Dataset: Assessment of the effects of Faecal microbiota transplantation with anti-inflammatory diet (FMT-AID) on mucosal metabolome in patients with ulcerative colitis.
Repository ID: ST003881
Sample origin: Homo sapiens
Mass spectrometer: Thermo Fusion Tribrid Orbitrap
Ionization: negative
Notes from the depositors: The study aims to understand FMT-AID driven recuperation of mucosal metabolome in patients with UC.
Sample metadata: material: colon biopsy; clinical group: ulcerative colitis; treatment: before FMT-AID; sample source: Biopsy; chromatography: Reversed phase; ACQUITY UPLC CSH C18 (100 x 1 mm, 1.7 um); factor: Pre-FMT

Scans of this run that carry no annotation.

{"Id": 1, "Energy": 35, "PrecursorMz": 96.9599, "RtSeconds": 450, "MZ": [96.9598, 79.9570, 78.9587], "height": [999, 382, 422]}

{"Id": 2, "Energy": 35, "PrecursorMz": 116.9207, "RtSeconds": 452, "MZ": [99.9255, 73.0292], "height": [999, 70]}

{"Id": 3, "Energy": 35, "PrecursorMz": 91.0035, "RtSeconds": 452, "MZ": [85.4180, 78.3496, 77.3703, 60.5668], "height": [999, 905, 854, 840]}

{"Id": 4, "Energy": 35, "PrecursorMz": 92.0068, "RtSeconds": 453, "MZ": [83.2058, 75.2795, 67.8925, 56.7991, 52.4574], "height": [811, 870, 938, 779, 999]}

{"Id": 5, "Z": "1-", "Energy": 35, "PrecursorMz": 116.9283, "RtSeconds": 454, "MZ": [116.9282, 100.9257, 99.9255, 73.0292], "height": [869, 30, 999, 57]}

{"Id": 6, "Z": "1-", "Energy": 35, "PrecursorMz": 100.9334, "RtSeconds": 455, "MZ": [100.9333, 98.0348, 90.0745, 50.0481], "height": [999, 240, 255, 281]}

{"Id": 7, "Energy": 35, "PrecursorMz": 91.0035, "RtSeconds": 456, "MZ": [77.7185, 73.1970, 72.7353, 71.1752, 70.1294, 69.4395, 54.2040], "height": [727, 864, 792, 999, 892, 902, 888]}

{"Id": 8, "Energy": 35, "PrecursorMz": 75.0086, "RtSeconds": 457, "MZ": [75.0085, 67.2463], "height": [999, 102]}

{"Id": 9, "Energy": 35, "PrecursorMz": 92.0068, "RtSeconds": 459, "MZ": [89.0867, 88.2268, 59.3826, 56.8881, 56.4108, 54.5107], "height": [917, 999, 850, 835, 793, 775]}

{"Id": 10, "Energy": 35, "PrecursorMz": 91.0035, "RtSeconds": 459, "MZ": [84.4368, 73.9757, 70.1300, 62.1884, 54.8026, 54.3461, 51.8820], "height": [903, 731, 793, 683, 999, 770, 687]}

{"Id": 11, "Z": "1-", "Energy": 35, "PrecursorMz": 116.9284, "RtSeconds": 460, "MZ": [116.9282, 100.9256, 99.9255, 73.0292], "height": [810, 27, 999, 69]}

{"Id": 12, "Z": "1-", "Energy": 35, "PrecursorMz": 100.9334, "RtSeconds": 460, "MZ": [100.9334, 83.9307, 69.9944], "height": [999, 561, 227]}

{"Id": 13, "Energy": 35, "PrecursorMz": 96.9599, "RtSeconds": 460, "MZ": [96.9598, 79.9571, 78.9588, 61.0240], "height": [999, 478, 586, 20]}

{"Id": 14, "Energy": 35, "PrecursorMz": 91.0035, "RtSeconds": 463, "MZ": [79.3577, 77.4692, 70.1824, 65.2867, 61.8015], "height": [999, 950, 881, 955, 805]}

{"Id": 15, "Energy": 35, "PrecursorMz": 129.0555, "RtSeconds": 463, "MZ": [129.0555, 98.9388, 85.0292, 74.0895, 61.9881], "height": [68, 999, 87, 55, 61]}

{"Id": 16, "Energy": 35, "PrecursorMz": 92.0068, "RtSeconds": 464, "MZ": [82.3069, 80.2541, 78.4800, 60.4302, 53.9983, 51.8030], "height": [849, 759, 999, 857, 749, 818]}

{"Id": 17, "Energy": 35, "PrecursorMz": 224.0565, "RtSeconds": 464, "MZ": [224.0564, 192.1855, 180.0663, 124.0401, 123.0322, 84.9112], "height": [345, 136, 300, 999, 565, 129]}

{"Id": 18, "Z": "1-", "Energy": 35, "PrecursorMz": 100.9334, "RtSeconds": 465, "MZ": [100.9333, 83.9309, 81.0271, 50.9094, 50.0522], "height": [999, 769, 445, 445, 496]}

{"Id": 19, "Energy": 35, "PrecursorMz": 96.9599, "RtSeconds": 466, "MZ": [96.9598, 80.9020, 79.9570, 78.9587], "height": [999, 23, 515, 535]}

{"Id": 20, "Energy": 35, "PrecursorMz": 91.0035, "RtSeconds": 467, "MZ": [73.5701, 73.5164, 51.9062], "height": [915, 999, 845]}

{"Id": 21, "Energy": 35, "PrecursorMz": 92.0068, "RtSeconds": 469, "MZ": [82.7701, 70.9499, 70.9330, 64.4919, 55.1424], "height": [974, 999, 811, 956, 898]}

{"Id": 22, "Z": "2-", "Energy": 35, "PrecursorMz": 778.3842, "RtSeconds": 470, "MZ": [587.2943, 411.2351, 231.1244, 173.5387, 151.0875, 113.0351, 103.0509, 96.0089, 88.0402, 73.0405], "height": [141, 105, 267, 999, 219, 93, 396, 146, 372, 184]}

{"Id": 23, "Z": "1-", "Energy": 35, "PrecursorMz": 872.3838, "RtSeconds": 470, "MZ": [784.1810, 761.7930, 542.0249, 414.2109, 335.9152, 322.8423, 254.1486, 190.2424, 130.0872, 128.0352], "height": [610, 559, 698, 641, 591, 547, 559, 609, 899, 999]}

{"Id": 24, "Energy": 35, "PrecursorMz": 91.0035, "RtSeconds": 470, "MZ": [85.2254, 75.6314, 71.3335, 64.0358, 62.3078, 60.2412, 52.2594], "height": [963, 891, 894, 873, 963, 939, 999]}

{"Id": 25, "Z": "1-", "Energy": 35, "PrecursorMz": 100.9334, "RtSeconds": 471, "MZ": [100.9333, 98.0833, 83.9305, 57.0343], "height": [999, 280, 696, 438]}

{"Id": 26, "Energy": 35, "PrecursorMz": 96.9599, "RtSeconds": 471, "MZ": [96.9598, 79.9570, 78.9587, 69.0514, 66.9425, 61.9471, 55.9126], "height": [999, 497, 525, 22, 27, 26, 29]}

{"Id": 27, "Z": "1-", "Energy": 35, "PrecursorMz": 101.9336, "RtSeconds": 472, "MZ": [99.2940, 93.7625, 77.9987, 72.3197, 63.6026, 53.4481], "height": [744, 810, 999, 942, 786, 990]}

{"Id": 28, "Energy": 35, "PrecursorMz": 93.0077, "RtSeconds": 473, "MZ": [84.6705, 82.2813, 81.6243, 76.7398, 75.2004, 74.0714, 58.8835, 58.8117, 52.4720, 50.4120], "height": [977, 948, 816, 936, 888, 954, 828, 905, 999, 765]}

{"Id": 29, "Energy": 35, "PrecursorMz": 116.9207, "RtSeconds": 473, "MZ": [100.9258, 99.9255, 73.0292], "height": [27, 999, 59]}

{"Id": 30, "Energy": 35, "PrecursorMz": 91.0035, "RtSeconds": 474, "MZ": [71.1097, 64.5855, 62.8736, 52.2198], "height": [849, 898, 956, 999]}

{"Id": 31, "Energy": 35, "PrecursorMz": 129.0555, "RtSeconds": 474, "MZ": [129.0551, 98.9388, 97.9309, 85.0292, 84.9849], "height": [97, 999, 73, 78, 71]}

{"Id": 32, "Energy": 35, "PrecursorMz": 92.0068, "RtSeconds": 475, "MZ": [89.2297, 77.8825, 56.8175, 52.1806, 50.6097], "height": [821, 990, 850, 999, 824]}

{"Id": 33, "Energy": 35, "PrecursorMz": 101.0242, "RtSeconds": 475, "MZ": [101.0242, 83.9307, 77.8927, 57.0343], "height": [785, 999, 536, 652]}

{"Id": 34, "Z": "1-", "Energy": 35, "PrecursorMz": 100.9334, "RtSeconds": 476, "MZ": [100.9333, 89.1009, 83.9306], "height": [999, 288, 420]}

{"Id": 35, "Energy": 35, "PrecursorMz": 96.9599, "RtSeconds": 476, "MZ": [96.9598, 82.9175, 79.9571, 78.9588, 57.9778], "height": [999, 25, 419, 511, 25]}

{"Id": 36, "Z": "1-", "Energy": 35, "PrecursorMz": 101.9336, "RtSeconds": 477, "MZ": [86.6604, 81.4843, 79.4844, 78.1303, 59.3195], "height": [999, 870, 827, 817, 776]}

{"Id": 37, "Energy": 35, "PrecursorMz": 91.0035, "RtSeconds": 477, "MZ": [75.4579, 64.1106, 50.0918], "height": [999, 880, 883]}

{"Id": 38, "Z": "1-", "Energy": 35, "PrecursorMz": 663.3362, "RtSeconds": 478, "MZ": [645.6440, 601.8107, 232.8629, 232.0188, 187.1231, 149.1100], "height": [999, 816, 821, 821, 853, 782]}

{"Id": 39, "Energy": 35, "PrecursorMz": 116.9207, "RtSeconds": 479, "MZ": [100.9257, 99.9255, 73.0291], "height": [29, 999, 49]}

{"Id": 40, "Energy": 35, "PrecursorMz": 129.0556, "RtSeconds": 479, "MZ": [127.0361, 123.9931, 98.9389, 97.9310, 88.9587], "height": [44, 48, 999, 87, 46]}

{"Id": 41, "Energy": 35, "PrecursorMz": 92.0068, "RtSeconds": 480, "MZ": [88.5084, 79.6387, 63.8188, 55.6778, 53.4897, 50.7369], "height": [999, 845, 722, 843, 732, 734]}

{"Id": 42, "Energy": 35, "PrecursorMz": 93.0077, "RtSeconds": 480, "MZ": [67.9390, 67.6743, 66.9313, 60.4460, 56.1430, 53.1554], "height": [867, 999, 818, 856, 735, 857]}

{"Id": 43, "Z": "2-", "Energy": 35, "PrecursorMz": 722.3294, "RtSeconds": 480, "MZ": [394.2095, 241.1192, 240.1355, 222.1242, 197.1294, 173.5379, 152.0710, 128.0353, 103.0511, 96.0089], "height": [214, 999, 172, 120, 361, 792, 110, 126, 124, 96]}

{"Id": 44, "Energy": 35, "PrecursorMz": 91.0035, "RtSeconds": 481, "MZ": [87.2107, 85.5658, 77.9202, 77.2575, 65.0194, 61.4156, 59.7260], "height": [856, 885, 929, 922, 928, 925, 999]}

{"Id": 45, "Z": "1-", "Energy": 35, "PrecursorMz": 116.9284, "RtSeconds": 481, "MZ": [116.9282, 100.9258, 99.9255, 73.0292], "height": [828, 25, 999, 62]}

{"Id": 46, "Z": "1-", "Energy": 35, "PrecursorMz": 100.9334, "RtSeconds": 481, "MZ": [100.9334, 96.1651, 91.5788, 83.9306, 79.7952, 54.7503, 54.5141, 53.2588, 52.8631, 50.4549], "height": [999, 290, 277, 518, 336, 346, 326, 278, 304, 296]}

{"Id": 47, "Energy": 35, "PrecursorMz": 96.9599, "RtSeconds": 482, "MZ": [96.9598, 90.7529, 81.3559, 79.9571, 79.4954, 78.9587, 74.3762, 72.7597, 53.1408, 52.4965], "height": [999, 26, 27, 386, 33, 538, 29, 26, 26, 28]}

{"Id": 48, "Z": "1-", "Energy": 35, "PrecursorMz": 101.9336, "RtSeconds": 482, "MZ": [93.8397, 89.1830, 62.9575, 52.5132, 50.2304], "height": [909, 967, 907, 797, 999]}

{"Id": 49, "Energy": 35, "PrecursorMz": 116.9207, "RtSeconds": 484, "MZ": [99.9255, 73.0292], "height": [999, 60]}

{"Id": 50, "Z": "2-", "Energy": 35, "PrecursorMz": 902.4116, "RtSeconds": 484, "MZ": [225.1360, 189.0782, 173.5416, 150.0019, 149.9941, 149.9862, 149.9781, 149.9706, 128.0351, 127.0511], "height": [368, 374, 999, 308, 350, 470, 376, 310, 372, 804]}

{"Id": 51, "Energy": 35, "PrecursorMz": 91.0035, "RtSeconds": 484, "MZ": [80.6444, 77.4397, 66.9511, 63.8370, 58.0901, 54.4838, 54.3859], "height": [906, 999, 989, 931, 870, 950, 860]}

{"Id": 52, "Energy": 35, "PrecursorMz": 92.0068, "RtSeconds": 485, "MZ": [88.6403, 80.3603, 68.8183, 56.9589, 56.9038, 54.6132, 52.5486], "height": [861, 908, 999, 830, 920, 952, 917]}

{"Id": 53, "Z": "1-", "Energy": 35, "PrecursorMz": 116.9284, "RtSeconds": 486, "MZ": [116.9282, 100.9257, 99.9255, 73.0292], "height": [894, 30, 999, 61]}

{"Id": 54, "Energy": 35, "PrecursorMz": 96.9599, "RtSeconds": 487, "MZ": [96.9598, 81.7240, 79.9571, 78.9587, 69.8056, 60.3778, 59.5207, 59.3180, 55.2185, 54.5336], "height": [999, 32, 548, 601, 31, 34, 30, 29, 29, 29]}

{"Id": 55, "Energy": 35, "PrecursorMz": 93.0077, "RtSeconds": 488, "MZ": [84.6853, 84.2377, 66.3650, 66.2629, 59.6940, 59.3787, 55.4669], "height": [811, 889, 795, 859, 795, 791, 999]}

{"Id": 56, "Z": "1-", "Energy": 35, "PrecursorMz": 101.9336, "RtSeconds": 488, "MZ": [99.9253, 78.0135, 62.0598, 52.9904], "height": [919, 871, 999, 792]}

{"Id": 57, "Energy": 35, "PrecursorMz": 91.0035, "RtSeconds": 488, "MZ": [81.3647, 71.4280, 60.5706, 56.2877, 55.6006], "height": [999, 893, 850, 914, 886]}

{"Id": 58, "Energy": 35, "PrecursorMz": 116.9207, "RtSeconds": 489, "MZ": [100.9257, 99.9255, 73.0292], "height": [22, 999, 55]}

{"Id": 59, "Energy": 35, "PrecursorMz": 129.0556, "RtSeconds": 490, "MZ": [129.0558, 98.9389, 97.9311, 85.0292, 81.9361], "height": [56, 999, 79, 90, 63]}

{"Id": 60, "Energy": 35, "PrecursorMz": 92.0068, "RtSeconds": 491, "MZ": [72.7390, 68.2333, 66.3070, 65.4322, 64.7805, 62.3484, 50.6296], "height": [925, 924, 870, 923, 999, 920, 818]}

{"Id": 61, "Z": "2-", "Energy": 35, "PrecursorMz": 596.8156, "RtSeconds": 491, "MZ": [1173.0701, 478.4293, 456.2810, 226.1196, 213.5239, 208.1089, 173.5397, 166.0869, 128.0349, 116.0714], "height": [90, 71, 169, 614, 75, 413, 999, 110, 130, 389]}

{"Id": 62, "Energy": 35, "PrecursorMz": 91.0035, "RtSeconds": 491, "MZ": [84.9237, 63.1206], "height": [949, 999]}

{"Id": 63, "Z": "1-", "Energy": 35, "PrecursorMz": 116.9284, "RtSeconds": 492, "MZ": [116.9282, 100.9258, 99.9255, 73.0292], "height": [782, 30, 999, 51]}

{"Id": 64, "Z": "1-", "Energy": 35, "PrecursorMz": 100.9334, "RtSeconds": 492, "MZ": [100.9333, 86.0342, 83.9305, 74.8764, 54.0439], "height": [999, 276, 523, 351, 310]}

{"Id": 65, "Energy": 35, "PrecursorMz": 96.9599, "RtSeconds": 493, "MZ": [96.9598, 79.9570, 78.9588, 61.9061], "height": [999, 404, 490, 30]}

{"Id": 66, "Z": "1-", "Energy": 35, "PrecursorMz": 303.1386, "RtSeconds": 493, "MZ": [303.1396, 247.9828, 159.1759, 145.9305, 130.0871, 118.0728, 118.0063, 101.9408, 90.9994, 55.9758], "height": [373, 290, 311, 402, 999, 255, 270, 590, 241, 252]}

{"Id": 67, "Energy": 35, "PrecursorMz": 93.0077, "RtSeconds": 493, "MZ": [83.2165, 77.4794, 70.9519, 67.7436, 67.3486, 57.3308, 51.9917], "height": [808, 891, 866, 926, 999, 882, 875]}

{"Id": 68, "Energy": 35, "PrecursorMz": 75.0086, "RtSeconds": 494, "MZ": [75.0085, 60.0489], "height": [999, 125]}

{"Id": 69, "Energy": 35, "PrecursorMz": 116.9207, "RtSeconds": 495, "MZ": [100.9258, 99.9255, 73.0292], "height": [29, 999, 54]}

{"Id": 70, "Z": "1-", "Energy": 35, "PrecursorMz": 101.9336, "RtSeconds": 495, "MZ": [92.3771, 87.2268, 86.6138, 84.8447, 84.2631, 80.5137, 71.5703, 59.3818, 58.1374], "height": [900, 804, 956, 970, 869, 900, 876, 976, 999]}

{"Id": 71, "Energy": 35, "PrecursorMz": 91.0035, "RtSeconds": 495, "MZ": [79.5897, 73.3257, 71.6620, 61.5319, 58.3123, 54.7099, 54.3020], "height": [795, 720, 737, 691, 825, 743, 999]}

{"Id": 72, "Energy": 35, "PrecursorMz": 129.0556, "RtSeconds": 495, "MZ": [129.0557, 100.1353, 98.9389, 97.9311, 85.8828, 85.0293, 61.9881, 58.9870], "height": [62, 45, 999, 78, 49, 46, 66, 51]}

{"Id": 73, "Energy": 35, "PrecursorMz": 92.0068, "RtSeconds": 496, "MZ": [66.7641, 63.1321, 59.4009], "height": [888, 999, 923]}

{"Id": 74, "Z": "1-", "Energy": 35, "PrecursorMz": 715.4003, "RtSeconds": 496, "MZ": [715.3975, 439.2914, 310.9841, 268.1782, 246.8697, 173.0139, 130.0871, 96.9692, 67.9645], "height": [617, 405, 433, 429, 424, 416, 999, 460, 441]}

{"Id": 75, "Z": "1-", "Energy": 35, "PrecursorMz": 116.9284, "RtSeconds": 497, "MZ": [116.9282, 100.9256, 99.9255, 73.0292], "height": [799, 25, 999, 52]}

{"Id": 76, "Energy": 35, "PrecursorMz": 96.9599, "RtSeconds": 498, "MZ": [96.9598, 79.9570, 78.9587, 56.9789], "height": [999, 541, 707, 39]}

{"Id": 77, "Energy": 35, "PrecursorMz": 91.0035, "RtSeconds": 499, "MZ": [84.3005, 80.9515, 78.1918, 74.3748, 66.1578, 61.0594, 58.7576, 56.3749, 54.1134, 53.6200], "height": [808, 952, 951, 882, 976, 857, 999, 808, 877, 901]}

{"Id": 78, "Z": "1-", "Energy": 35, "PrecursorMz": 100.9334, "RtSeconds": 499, "MZ": [100.9334, 83.9307, 74.0110, 71.9211, 69.0388], "height": [999, 651, 245, 315, 265]}

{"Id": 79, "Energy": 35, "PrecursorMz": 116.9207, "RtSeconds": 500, "MZ": [100.9257, 99.9255, 73.0291], "height": [38, 999, 54]}

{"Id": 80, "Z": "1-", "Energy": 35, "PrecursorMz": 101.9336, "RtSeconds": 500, "MZ": [73.8346, 58.0295], "height": [912, 999]}

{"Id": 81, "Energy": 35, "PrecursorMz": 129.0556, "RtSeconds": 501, "MZ": [98.9388, 97.9311, 91.8957, 85.0292, 81.9365, 61.9880], "height": [999, 94, 49, 94, 48, 50]}

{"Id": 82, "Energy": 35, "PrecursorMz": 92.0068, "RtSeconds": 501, "MZ": [88.9613, 82.0243, 78.1148, 74.3393, 61.6559, 61.1955, 58.6803, 57.5724, 52.8301], "height": [994, 924, 999, 883, 755, 871, 796, 828, 757]}

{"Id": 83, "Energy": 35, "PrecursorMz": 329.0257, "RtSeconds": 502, "MZ": [261.0376, 219.2542, 193.0504, 146.9231, 121.0657, 121.0291, 120.9963, 102.9333], "height": [161, 135, 999, 245, 151, 237, 532, 387]}

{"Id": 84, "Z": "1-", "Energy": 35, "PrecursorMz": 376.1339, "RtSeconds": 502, "MZ": [376.1337, 203.0826, 149.9986, 149.9897, 149.9818, 149.9732, 149.9642, 116.0500, 74.0245, 61.9882], "height": [813, 722, 666, 863, 999, 642, 605, 569, 915, 552]}

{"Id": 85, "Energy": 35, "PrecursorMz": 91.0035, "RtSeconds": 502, "MZ": [86.2906, 83.5909, 77.0956, 65.1821, 64.0908], "height": [999, 796, 763, 771, 798]}

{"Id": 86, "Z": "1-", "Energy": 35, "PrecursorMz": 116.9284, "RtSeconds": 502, "MZ": [116.9282, 100.9257, 99.9255, 73.0292], "height": [838, 29, 999, 62]}

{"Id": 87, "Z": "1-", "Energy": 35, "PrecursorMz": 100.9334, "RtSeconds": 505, "MZ": [100.9333, 83.9306, 73.1982, 60.6774], "height": [999, 484, 226, 234]}

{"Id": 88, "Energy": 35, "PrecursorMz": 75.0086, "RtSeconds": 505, "MZ": [75.0084, 60.2729, 60.2634, 57.0208, 54.6245, 52.8250, 52.4868, 50.7879, 50.4686], "height": [999, 108, 95, 103, 119, 133, 110, 111, 145]}

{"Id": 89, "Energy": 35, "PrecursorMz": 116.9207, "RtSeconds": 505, "MZ": [100.9257, 99.9255, 73.0292], "height": [25, 999, 46]}

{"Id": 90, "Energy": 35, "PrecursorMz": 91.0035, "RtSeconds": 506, "MZ": [88.2198, 80.8614, 67.1026, 63.5305, 62.3281, 57.8761, 54.0900, 52.2980, 51.0962], "height": [697, 837, 728, 682, 695, 800, 999, 704, 680]}

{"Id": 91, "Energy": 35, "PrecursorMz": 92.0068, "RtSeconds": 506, "MZ": [73.6165, 72.4092, 70.4104, 65.7474, 65.5258, 58.1710], "height": [773, 809, 999, 877, 988, 844]}

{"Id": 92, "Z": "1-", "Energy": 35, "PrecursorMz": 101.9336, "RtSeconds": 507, "MZ": [89.7977, 65.6023, 60.1628, 59.4541, 57.4603, 52.8468, 50.3416], "height": [956, 899, 901, 904, 999, 890, 852]}

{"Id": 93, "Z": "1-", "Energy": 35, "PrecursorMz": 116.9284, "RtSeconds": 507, "MZ": [116.9282, 100.9258, 99.9255, 73.0292], "height": [870, 31, 999, 53]}

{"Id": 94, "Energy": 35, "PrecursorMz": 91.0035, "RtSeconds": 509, "MZ": [72.7903, 70.2495, 58.8992, 53.6745], "height": [885, 999, 772, 766]}

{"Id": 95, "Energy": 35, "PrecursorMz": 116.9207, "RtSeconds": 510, "MZ": [100.9256, 99.9255, 73.0292], "height": [22, 999, 35]}

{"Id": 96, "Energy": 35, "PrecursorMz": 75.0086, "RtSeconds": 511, "MZ": [75.0084, 56.9966, 56.1524, 53.9219], "height": [999, 142, 113, 121]}

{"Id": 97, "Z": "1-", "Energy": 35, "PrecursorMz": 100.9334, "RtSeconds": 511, "MZ": [100.9332, 92.4344, 83.9305, 74.2276], "height": [999, 227, 425, 262]}

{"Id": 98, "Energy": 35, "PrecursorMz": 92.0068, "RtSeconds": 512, "MZ": [85.6959, 69.2853, 65.5255, 56.8274, 51.3339], "height": [941, 999, 846, 869, 836]}

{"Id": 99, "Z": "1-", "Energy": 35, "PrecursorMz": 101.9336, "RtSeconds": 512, "MZ": [94.5174, 90.7199, 88.6129, 86.3158, 78.0490, 73.5176, 71.0588, 63.4662, 61.4876, 56.3304], "height": [815, 843, 909, 855, 999, 853, 856, 924, 868, 847]}

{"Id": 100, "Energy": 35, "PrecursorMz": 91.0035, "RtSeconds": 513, "MZ": [80.8950, 60.3430, 54.0318, 53.5608, 51.7430, 50.3244], "height": [959, 955, 907, 871, 908, 999]}

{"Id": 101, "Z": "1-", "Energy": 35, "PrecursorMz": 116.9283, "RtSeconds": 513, "MZ": [116.9282, 100.9257, 99.9255, 73.0292], "height": [757, 34, 999, 56]}

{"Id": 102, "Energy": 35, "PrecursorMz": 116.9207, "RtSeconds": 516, "MZ": [100.9257, 99.9255, 73.0292], "height": [27, 999, 49]}

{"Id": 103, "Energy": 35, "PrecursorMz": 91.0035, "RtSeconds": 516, "MZ": [73.3136, 71.7717, 70.0988, 69.5016, 62.6253, 58.0091, 57.3443, 54.8065, 51.9757, 50.8608], "height": [636, 999, 704, 732, 699, 607, 594, 590, 662, 691]}

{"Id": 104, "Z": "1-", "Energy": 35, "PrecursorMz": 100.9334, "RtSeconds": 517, "MZ": [100.9334, 83.9304, 77.9071], "height": [999, 454, 183]}

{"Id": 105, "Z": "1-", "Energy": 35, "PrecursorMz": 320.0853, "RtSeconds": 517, "MZ": [320.0843, 311.1704, 305.0614, 216.7458, 174.9558, 146.9606, 116.9283, 98.0895, 95.0629, 92.0317], "height": [739, 390, 733, 394, 999, 787, 365, 378, 354, 349]}

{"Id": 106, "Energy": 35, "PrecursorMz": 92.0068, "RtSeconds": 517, "MZ": [78.1226, 69.8428, 56.0176, 55.8098, 50.7528], "height": [999, 988, 842, 950, 987]}

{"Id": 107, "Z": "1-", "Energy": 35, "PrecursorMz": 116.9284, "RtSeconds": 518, "MZ": [116.9282, 100.9257, 99.9255, 73.0292], "height": [768, 39, 999, 48]}

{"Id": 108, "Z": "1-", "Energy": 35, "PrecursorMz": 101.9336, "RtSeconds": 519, "MZ": [93.5504, 84.0629, 73.2460, 65.3864, 62.2044, 60.1193, 50.4995], "height": [949, 966, 836, 915, 932, 910, 999]}

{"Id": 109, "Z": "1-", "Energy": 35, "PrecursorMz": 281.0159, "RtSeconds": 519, "MZ": [281.0157, 258.9174, 216.9218, 203.0356, 200.0885, 163.0409, 126.0113, 125.0037, 91.9701, 57.0030], "height": [999, 230, 322, 169, 190, 183, 399, 627, 192, 166]}

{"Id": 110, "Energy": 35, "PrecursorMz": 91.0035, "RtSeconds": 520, "MZ": [75.8696, 63.1340, 57.3851, 56.3879], "height": [999, 846, 759, 799]}

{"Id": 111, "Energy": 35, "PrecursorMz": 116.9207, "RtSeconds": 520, "MZ": [100.9257, 99.9255, 73.0292], "height": [32, 999, 46]}

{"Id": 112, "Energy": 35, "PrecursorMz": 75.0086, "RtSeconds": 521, "MZ": [75.0084, 69.7508, 59.4661, 59.0768, 54.1702, 50.9661], "height": [999, 131, 140, 160, 150, 150]}

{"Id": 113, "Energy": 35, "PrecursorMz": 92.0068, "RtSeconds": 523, "MZ": [78.4405, 70.9557, 62.4303, 51.1698], "height": [979, 973, 999, 989]}

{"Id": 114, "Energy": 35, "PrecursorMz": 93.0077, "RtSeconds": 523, "MZ": [91.4779, 84.8906, 60.4239, 57.0109, 50.1632], "height": [951, 835, 978, 995, 999]}

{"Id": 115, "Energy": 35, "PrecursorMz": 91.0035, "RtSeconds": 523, "MZ": [88.7332, 82.5959, 58.7829, 57.3169, 57.2359, 54.1789, 54.0721], "height": [854, 830, 999, 840, 835, 821, 786]}

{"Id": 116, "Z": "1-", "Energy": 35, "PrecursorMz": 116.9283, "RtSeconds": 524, "MZ": [116.9282, 100.9258, 99.9255, 73.0292], "height": [811, 43, 999, 47]}

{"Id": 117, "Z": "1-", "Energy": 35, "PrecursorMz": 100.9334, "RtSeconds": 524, "MZ": [100.9332, 93.0349, 83.9305, 57.9861, 57.0342], "height": [999, 141, 361, 138, 206]}

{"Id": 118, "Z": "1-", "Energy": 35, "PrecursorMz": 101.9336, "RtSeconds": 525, "MZ": [99.3583, 86.3254, 82.5383, 82.0793, 80.4288, 78.8279, 53.6395], "height": [890, 999, 959, 878, 974, 962, 930]}
